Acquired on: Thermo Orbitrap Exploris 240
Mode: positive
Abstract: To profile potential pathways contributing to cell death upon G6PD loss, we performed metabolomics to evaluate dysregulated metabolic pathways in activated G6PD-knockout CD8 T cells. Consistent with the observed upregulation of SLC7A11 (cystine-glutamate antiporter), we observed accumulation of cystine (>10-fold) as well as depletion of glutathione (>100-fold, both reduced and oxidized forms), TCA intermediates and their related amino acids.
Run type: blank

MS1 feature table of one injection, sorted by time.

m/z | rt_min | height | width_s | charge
294.228 | 2.69 | 9.2e4 | 6 | -
244.154 | 2.69 | 9.1e4 | 6 | -
250.191 | 2.69 | 8.6e4 | 4 | -
332.207 | 2.69 | 7.4e4 | 5 | -
153.091 | 2.69 | 5.3e4 | 15 | -
185.117 | 2.70 | 1.1e5 | 13 | -
545.322 | 2.70 | 1.0e5 | 6 | -
277.107 | 2.70 | 8.2e4 | 6 | -
192.138 | 2.70 | 8.1e4 | 19 | -
141.091 | 2.70 | 7.4e4 | 19 | -
704.392 | 2.72 | 1.1e5 | 4 | -
461.291 | 2.72 | 1.0e5 | 7 | -
239.164 | 2.72 | 9.3e4 | 16 | -
368.264 | 2.72 | 9.2e4 | 5 | -
528.296 | 2.72 | 9.2e4 | 6 | -
171.138 | 2.72 | 9.1e4 | 24 | -
125.096 | 2.72 | 8.4e4 | 17 | -
544.363 | 2.72 | 8.3e4 | 7 | -
133.064 | 2.72 | 7.7e4 | 5 | -
239.128 | 2.72 | 7.3e4 | 20 | -
167.107 | 2.72 | 6.8e4 | 21 | -
279.123 | 2.72 | 6.2e4 | 5 | -
176.143 | 2.72 | 6.2e4 | 15 | -
128.580 | 2.72 | 5.8e4 | 5 | -
152.100 | 2.72 | 4.9e4 | 32 | -
258.206 | 2.74 | 1.1e5 | 14 | -
409.163 | 2.74 | 1.1e5 | 4 | -
552.262 | 2.74 | 1.1e5 | 8 | -
606.291 | 2.74 | 1.1e5 | 5 | -
280.154 | 2.74 | 1.1e5 | 15 | -
267.123 | 2.74 | 1.0e5 | 5 | -
539.317 | 2.74 | 9.1e4 | 6 | -
216.159 | 2.74 | 8.9e4 | 18 | -
646.286 | 2.74 | 8.7e4 | 4 | -
296.207 | 2.74 | 7.2e4 | 4 | -
184.169 | 2.74 | 7.2e4 | 27 | -
127.039 | 2.74 | 6.9e4 | 7 | -
215.164 | 2.74 | 6.3e4 | 13 | -
264.180 | 2.74 | 6.0e4 | 4 | -
162.130 | 2.74 | 5.9e4 | 13 | -
